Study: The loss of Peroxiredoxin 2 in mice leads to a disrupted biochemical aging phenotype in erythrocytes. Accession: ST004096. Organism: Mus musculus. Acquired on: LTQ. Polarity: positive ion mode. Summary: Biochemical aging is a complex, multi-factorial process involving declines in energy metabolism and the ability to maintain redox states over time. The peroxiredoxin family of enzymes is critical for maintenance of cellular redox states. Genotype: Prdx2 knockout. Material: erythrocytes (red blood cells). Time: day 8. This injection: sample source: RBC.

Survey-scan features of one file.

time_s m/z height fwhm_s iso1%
255 445.5 1.5e4 4 -
255 650.3 1.2e4 3 51
255 552.0 1.2e4 3 -
255 410.3 3.0e4 4 -
255 402.1 1.3e4 2 -
255 346.1 1.2e4 5 -
255 338.1 1.4e4 3 -
255 335.1 1.2e4 9 -
256 355.1 3.2e4 3 30
256 666.2 4.8e4 2 35
256 160.3 3.8e4 10 -
256 479.2 1.7e4 2 -
256 387.8 1.0e4 3 -
257 411.7 5.9e4 4 -
257 282.1 1.9e4 3 -
257 361.2 1.1e4 3 -
257 157.1 4.4e4 35 -
257 226.1 3.1e4 5 -
257 294.1 1.8e4 7 -
257 408.5 1.6e4 5 -
257 333.0 1.3e4 3 -
257 946.4 1.1e4 9 -
257 441.3 1.1e4 3 -
258 175.0 6.4e4 80 -
258 264.1 1.8e4 2 -
258 493.6 1.5e4 2 -
258 488.8 1.1e4 3 -
258 315.1 4.3e4 2 -
258 811.0 4.1e4 13 -
258 412.1 3.3e4 5 -
258 825.9 1.9e4 2 -
258 286.2 1.9e4 7 -
258 316.1 1.6e4 5 -
258 308.1 1.4e4 15 -
258 319.2 1.2e4 4 -
258 372.3 1.1e4 8 -
258 357.2 1.1e4 5 -
258 385.3 1.1e4 5 -
258 413.2 1.6e4 7 -
258 398.1 1.1e4 4 -
259 331.1 2.6e4 3 -
259 302.1 1.9e4 3 -
259 509.9 1.5e4 2 -
259 508.3 1.2e4 3 -
259 509.1 1.1e4 3 -
259 329.9 2.9e4 9 -
259 448.2 1.8e4 6 42
259 425.3 1.2e4 5 -
259 366.0 1.1e4 5 -
260 523.0 3.2e4 2 -
260 306.1 1.5e4 7 -
260 408.2 1.2e4 14 -
260 411.2 6.7e4 7 -
260 117.2 2.1e4 15 -
260 312.2 1.3e4 8 -
261 293.2 1.2e4 3 -
261 361.9 2.8e4 2 -
261 537.9 2.6e4 2 43
261 526.3 1.5e4 2 32
262 542.3 1.1e4 2 -
262 120.1 1.1e4 19 -
263 552.5 2.4e4 2 -
263 344.1 1.2e4 3 -
263 411.4 8.5e4 3 -
263 123.1 7.5e4 97 -
263 408.6 1.9e4 7 -
263 276.1 1.4e4 12 -
263 557.0 1.3e4 3 -
263 524.0 1.2e4 5 -
263 375.1 1.1e4 3 -
264 567.0 3.2e4 3 30
264 162.1 1.9e4 32 -
264 270.1 2.0e4 3 -
264 412.8 1.9e4 8 -
264 455.3 1.1e4 3 -
265 581.8 2.5e4 2 -
265 409.4 2.0e4 7 -
265 382.1 4.4e4 2 -
265 383.2 1.9e4 2 -
265 619.3 1.6e4 2 -
265 618.3 1.1e4 2 -
265 281.1 2.9e4 2 -
265 387.3 2.6e4 3 -
265 407.4 1.3e4 6 -
266 338.1 3.4e4 3 -
266 596.4 2.0e4 2 -
266 343.1 1.9e4 3 -
266 346.1 1.9e4 2 -
266 341.0 1.3e4 2 -
266 321.2 1.3e4 18 -
266 386.4 1.2e4 2 -
266 602.6 1.1e4 2 -
266 222.1 2.1e4 5 -
267 231.0 4.5e4 3 -
267 454.2 2.9e4 3 -
267 810.4 2.7e4 7 -
267 328.2 2.0e4 2 -
267 441.3 1.2e4 2 -
268 426.1 5.9e4 5 29
268 425.4 2.1e4 3 -
